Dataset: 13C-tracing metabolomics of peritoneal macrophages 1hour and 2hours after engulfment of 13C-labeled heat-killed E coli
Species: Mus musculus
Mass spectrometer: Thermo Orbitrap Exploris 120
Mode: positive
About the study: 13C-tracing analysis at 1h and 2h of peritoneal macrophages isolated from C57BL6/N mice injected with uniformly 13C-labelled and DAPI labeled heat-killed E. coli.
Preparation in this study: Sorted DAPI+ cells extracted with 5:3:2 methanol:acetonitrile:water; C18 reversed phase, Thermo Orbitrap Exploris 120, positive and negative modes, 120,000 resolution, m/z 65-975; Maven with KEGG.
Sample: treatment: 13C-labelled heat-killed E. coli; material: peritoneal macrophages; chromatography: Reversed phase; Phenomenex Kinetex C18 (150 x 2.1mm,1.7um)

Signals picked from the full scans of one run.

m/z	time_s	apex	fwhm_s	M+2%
434.807	227	2.3e5	3	-
442.248	227	2.3e5	3	-
77.001	227	1.8e5	2	-
214.004	227	1.5e5	2	-
181.978	227	1.4e5	2	-
151.980	227	1.4e5	2	-
213.983	228	4.2e5	7	-
97.969	228	2.7e5	5	-
155.987	228	2.3e5	8	-
117.024	228	2.3e5	5	-
164.994	228	1.8e5	2	-
422.237	228	1.8e5	2	-
96.961	228	1.5e5	2	-
105.016	228	5.1e5	4	-
196.994	228	2.8e5	3	-
155.991	228	6.3e5	20	-
131.930	228	3.9e5	6	-
168.484	228	2.8e5	6	-
346.010	228	2.6e5	4	-
247.468	228	2.0e5	3	-
105.520	228	2.1e5	5	-
173.960	228	1.4e5	6	-
318.887	229	5.1e5	22	-
183.982	229	2.6e5	8	-
172.006	229	3.8e5	21	-
117.530	229	2.9e5	5	-
122.964	229	1.9e5	6	-
286.906	229	1.5e5	4	-
119.029	229	4.0e5	2	-
112.528	229	4.0e5	23	-
154.994	229	2.5e5	6	-
170.961	229	2.4e5	5	-
241.884	230	9.6e5	4	-
782.779	230	3.8e5	2	-
199.975	230	2.9e5	3	-
131.023	230	2.4e5	5	-
203.971	230	1.9e5	3	-
215.980	230	1.3e5	4	-
259.894	230	5.0e5	3	-
201.976	230	3.9e5	3	-
283.910	230	3.8e5	4	-
107.518	230	2.7e5	5	-
726.868	230	2.3e5	2	-
303.884	230	2.3e5	5	-
847.677	230	1.7e5	2	-
294.000	230	1.3e5	2	-
280.915	230	3.8e5	5	-
252.973	230	3.3e5	2	-
119.515	230	1.7e5	4	-
782.703	231	3.6e5	3	-
726.796	231	2.5e5	2	-
133.033	231	2.3e5	3	-
117.026	231	1.7e5	5	-
175.492	231	1.6e5	5	-
176.013	231	2.1e5	7	-
129.979	231	1.7e5	19	-
181.995	231	1.5e5	2	-
83.536	231	1.4e5	3	-
149.956	231	1.1e5	2	-
199.029	231	2.5e5	8	-
295.871	231	1.3e5	10	-
158.003	231	9.2e5	23	-
114.964	231	5.0e5	22	-
215.980	231	1.2e5	3	-
91.009	232	3.0e5	2	-
906.486	232	3.0e5	3	-
98.016	232	2.4e5	7	-
154.994	232	2.1e5	2	-
173.030	232	1.9e5	6	-
145.954	232	1.2e5	3	-
320.884	232	1.8e5	4	-
149.940	232	1.1e5	12	-
213.946	232	2.0e5	3	-
181.996	232	1.9e5	2	-
99.015	232	1.2e5	3	-
235.000	232	1.1e5	3	-
848.094	233	3.0e5	2	-
67.996	233	1.2e5	2	-
312.943	233	9.4e4	2	-
89.011	233	2.3e5	11	-
139.018	233	1.4e5	8	-
94.547	233	1.2e5	4	-
187.959	233	9.3e4	3	-
355.876	233	7.7e4	2	-
782.780	233	2.8e5	1	-
306.892	233	1.6e5	11	-
113.961	233	1.4e5	8	-
150.014	233	1.2e5	10	-
166.954	233	1.2e5	4	-
386.874	233	9.3e4	7	-
154.475	233	9.3e4	4	-
137.964	233	7.3e4	2	-
119.025	234	1.3e5	4	-
182.980	234	1.2e5	3	-
119.957	234	9.2e4	9	-
847.844	234	3.2e5	6	-
102.533	234	6.7e4	2	-
181.996	234	2.4e5	2	-
120.526	234	1.3e5	5	-
132.004	234	1.1e5	5	-
163.984	234	1.1e5	4	-
200.991	234	1.1e5	4	-
132.975	234	6.5e4	1	-
727.010	234	1.8e5	2	-
76.039	234	1.0e5	10	-
110.009	235	1.8e5	5	-
154.994	235	1.4e5	5	-
96.011	235	1.0e5	2	-
121.023	235	1.0e5	2	-
113.518	235	1.4e5	2	-
102.092	235	7.7e4	2	-
138.480	235	2.2e5	13	-
153.993	235	8.5e4	3	-
313.929	235	7.2e4	3	-
101.012	235	1.2e5	3	-
114.022	235	1.2e5	1	-
113.962	235	9.6e4	3	-
123.049	235	9.3e4	4	-
145.954	235	8.6e4	12	-
154.486	235	7.6e4	6	-
163.491	235	7.5e4	4	-
92.522	235	7.2e4	3	-
114.558	236	8.0e4	2	-
238.462	236	6.8e4	4	-
122.097	236	5.6e4	1	-
113.966	236	1.1e5	2	-
157.994	236	8.6e4	6	-
74.531	236	7.6e4	3	-
121.966	236	7.4e4	3	-
91.028	237	1.9e5	4	-
182.990	237	1.0e5	2	-
111.549	237	7.4e4	5	-
127.979	237	5.9e4	3	-
130.008	237	1.4e5	12	-
74.096	237	1.2e5	10	-
133.975	237	1.4e5	5	-
172.991	237	1.0e5	6	-
145.985	237	8.8e4	4	-
303.904	237	8.2e4	5	-
183.021	237	7.5e4	9	-
160.970	237	7.4e4	14	-
196.997	237	7.1e4	11	-
163.991	238	2.3e5	4	-
182.979	238	1.2e5	1	-
296.860	238	8.6e4	9	-
131.022	238	8.6e4	4	-
250.973	238	7.8e4	11	-
215.980	238	7.2e4	3	-
214.004	238	6.2e4	2	-
271.895	238	6.0e4	2	-
153.998	238	5.9e4	3	-
225.987	238	5.6e4	6	-
394.788	238	5.4e4	3	-
193.504	238	8.4e4	6	-
100.932	238	8.0e4	4	-
172.995	238	6.3e4	3	-
114.972	238	1.1e5	5	-
82.022	238	1.0e5	8	-
201.991	238	9.7e4	13	-
175.012	238	6.7e4	2	-
254.915	238	4.9e4	2	-
167.982	238	1.2e5	8	-
145.035	238	1.1e5	28	-
261.465	238	1.1e5	4	-
109.516	238	1.1e5	5	-
133.927	238	9.2e4	12	-
89.011	239	2.2e5	4	-
77.001	239	1.7e5	2	-
154.994	239	1.5e5	4	-
117.935	239	1.2e5	10	-
213.946	239	8.8e4	2	-
88.076	239	8.1e4	10	-
264.943	239	7.3e4	3	-
140.041	239	7.3e4	2	-
161.494	239	6.8e4	2	-
258.886	239	1.3e5	13	-
158.964	239	1.0e5	2	-
121.023	239	8.8e4	3	-
102.533	239	8.5e4	5	-
138.980	239	7.7e4	5	-
426.798	239	5.9e4	5	-
173.001	239	1.2e5	11	-
114.961	239	1.1e5	9	-
355.876	239	7.9e4	10	-
408.788	239	7.7e4	6	-
135.970	239	7.4e4	12	-
255.939	239	5.5e4	2	-
128.951	240	8.5e5	23	-
294.863	240	2.8e5	16	-
396.903	240	2.7e5	13	-
182.980	240	1.1e5	2	-
197.001	240	1.1e5	10	-
275.889	240	1.0e5	8	-
148.472	240	6.7e4	4	-
381.800	240	6.5e4	6	-
181.014	240	6.3e4	3	-
122.097	240	5.2e4	2	-
102.010	240	5.1e4	3	-
110.018	240	6.5e5	5	-
146.961	240	1.9e5	9	-
136.463	240	8.4e4	6	-
190.967	240	8.0e4	16	-
173.959	240	7.4e4	4	-
481.726	240	7.2e4	5	-
204.967	240	4.4e5	15	-
96.961	240	1.7e5	7	-
170.469	240	1.6e5	2	-
101.012	240	1.5e5	4	-
132.975	240	1.3e5	6	-
302.896	240	1.3e5	10	-
182.980	240	1.2e5	7	-
67.996	240	1.2e5	9	-
190.004	240	1.2e5	10	-
122.964	240	1.1e5	7	-
156.011	240	1.1e5	7	-
316.891	240	8.8e4	9	-
111.541	240	8.0e4	6	-
153.011	240	6.6e4	10	-
224.465	240	6.2e4	1	-
177.973	240	6.2e4	8	-
264.873	240	5.4e4	5	-
131.035	240	2.0e5	2	-
197.992	240	1.8e5	18	-
359.819	240	1.4e5	8	-
160.965	240	9.8e4	7	-
278.897	240	8.8e4	9	-
113.518	240	8.6e4	5	-
127.967	240	7.4e4	10	-
308.888	240	7.1e4	4	-
89.002	240	7.1e4	8	-
115.979	240	6.1e4	5	-
288.889	240	5.8e4	2	-
227.983	241	5.1e5	20	-
154.475	241	9.2e4	8	-
271.894	241	6.2e4	3	-
156.966	241	4.9e5	19	-
404.816	241	2.1e5	10	-
326.920	241	1.7e5	7	-
247.943	241	1.7e5	13	-
146.973	241	1.3e5	5	-
94.547	241	1.2e5	7	-
247.468	241	9.0e4	2	-
121.065	241	6.8e4	2	-
235.960	241	6.8e4	5	-
215.980	241	6.3e4	6	-
304.892	241	8.5e5	13	-
130.967	241	7.8e5	20	-
148.977	241	6.7e5	24	-
276.897	241	5.5e5	12	-
305.899	241	4.9e5	11	-
217.998	241	3.1e5	12	-
285.894	241	2.8e5	13	-
219.019	241	2.0e5	11	-
149.956	241	1.8e5	4	-
74.060	241	1.2e5	3	-
363.790	241	1.1e5	8	-
121.966	241	8.7e4	5	-
170.980	241	7.6e4	2	-
170.985	241	6.5e4	4	-
254.949	241	6.1e4	5	-
201.998	241	5.1e4	2	-
303.884	241	2.3e5	9	-
246.862	241	1.2e5	5	-
190.993	241	9.3e4	17	-
274.901	241	9.2e4	10	-
449.814	241	8.5e4	11	-
126.956	241	8.4e4	9	-
174.957	241	7.5e4	3	-
86.006	241	7.4e4	6	-
147.971	242	6.2e5	12	-
249.939	242	1.0e5	5	-
172.996	242	8.9e4	4	-
161.494	242	8.7e4	8	-
120.037	242	7.2e4	5	-
394.788	242	6.3e4	2	-
255.939	242	5.4e4	2	-
153.998	242	4.8e4	2	-
87.004	242	7.7e5	29	-
156.976	242	2.4e5	11	-
200.996	242	5.9e5	22	-
299.913	242	3.8e5	12	-
119.029	242	2.6e5	12	-
105.520	242	1.8e5	13	-
154.994	242	1.4e5	4	-
174.021	242	1.2e5	8	-
102.509	242	1.0e5	2	-
163.491	242	9.0e4	3	-
173.960	242	9.0e4	6	-
119.517	242	8.8e4	5	-
145.930	242	7.3e4	6	-
100.932	242	6.9e4	7	-
123.964	242	6.0e4	2	-
156.991	243	8.5e5	8	-
184.961	243	2.0e5	12	-
177.980	243	9.7e4	5	-
213.946	243	7.5e4	3	-
125.536	243	7.3e4	3	-
248.901	243	5.2e4	3	-
119.536	243	6.1e5	24	-
154.986	243	1.3e5	8	-
154.987	243	1.3e5	3	-
234.957	243	1.2e5	18	-
133.975	243	1.1e5	2	-
93.004	243	7.3e4	2	-
193.504	243	5.1e4	4	-
155.003	243	1.5e5	14	-
69.495	243	7.8e4	4	-
69.994	243	7.4e4	3	-
281.248	243	7.3e4	2	-
102.533	243	7.0e4	5	-
155.978	243	6.4e4	2	-
194.982	243	5.3e4	12	-
153.033	243	5.0e4	2	-
90.005	243	4.2e5	3	-
242.035	243	2.5e5	19	-
101.012	243	1.4e5	1	-
217.003	243	9.5e4	11	-
297.917	243	8.4e4	6	-
264.943	243	6.9e4	2	-
213.185	243	5.8e4	2	-
174.977	244	1.2e5	8	-
120.526	244	9.2e4	7	-
119.957	244	6.7e4	9	-
235.000	244	5.6e4	9	-
163.940	244	5.1e4	10	-
185.985	244	4.6e4	4	-
132.978	244	9.7e4	9	-
329.919	244	9.6e4	12	-
184.989	244	8.5e4	9	-
78.500	244	7.9e4	6	-
174.957	244	7.8e4	7	-
214.004	244	6.5e4	11	-
297.242	244	5.3e4	2	-
426.218	244	4.8e4	3	-
131.035	244	1.5e5	1	-
120.025	244	8.4e4	2	-
163.990	244	7.7e4	4	-
373.887	244	6.3e4	4	-
224.465	244	5.4e4	6	-
96.011	244	5.3e4	2	-
305.894	244	4.6e4	2	-
380.931	244	4.6e4	2	-
187.960	244	1.3e5	2	-
133.975	244	1.1e5	1	-
154.486	244	9.8e4	4	-
193.989	244	7.7e4	3	-
157.988	244	5.6e4	4	-
119.528	245	1.5e5	6	-
89.011	245	8.9e4	1	-
158.964	245	1.2e5	3	-
92.504	245	1.2e5	5	-
149.988	245	1.2e5	6	-
481.725	245	7.0e4	5	-
199.000	245	5.4e4	2	-
261.465	245	5.0e4	7	-
131.035	245	9.6e4	2	-
318.793	245	6.6e4	3	-
213.946	245	6.2e4	2	-
89.011	245	1.3e5	6	-
182.980	245	1.2e5	1	-
193.930	245	8.5e4	22	-
172.996	245	7.9e4	4	-
163.984	245	7.3e4	7	-
170.488	245	7.3e4	10	-
316.891	245	5.8e4	3	-
284.267	245	5.6e4	1	-
115.968	245	5.5e4	4	-
114.558	245	5.5e4	5	-
131.976	245	5.3e4	6	-
472.804	245	4.9e4	2	-
98.015	246	2.2e5	1	-
120.026	246	9.1e4	4	-
78.500	246	7.8e4	4	-
120.037	246	7.8e4	4	-
394.788	246	5.2e4	4	-
96.011	246	7.3e4	2	-
120.536	246	5.4e4	4	-
119.517	246	5.3e4	2	-
153.127	246	5.2e4	3	-
101.012	246	1.0e5	4	-
300.921	246	9.2e4	12	-
177.975	246	6.4e4	8	-
88.112	246	5.8e4	2	-
157.994	246	5.7e4	7	-
140.041	246	5.6e4	2	-
184.989	246	5.5e4	5	-
69.994	246	5.3e4	6	-
291.885	246	4.8e4	5	-
249.957	247	9.7e4	6	-
72.937	247	8.9e4	2	-
109.515	247	8.8e4	2	-
115.075	247	5.8e4	3	-
130.979	247	5.1e4	3	-
182.980	247	8.1e4	4	-
141.953	247	4.9e4	3	-
297.242	247	4.6e4	5	-
115.964	247	7.2e5	1	-
110.018	247	4.7e5	2	-
200.996	247	4.3e5	1	-
110.523	247	1.4e5	6	-
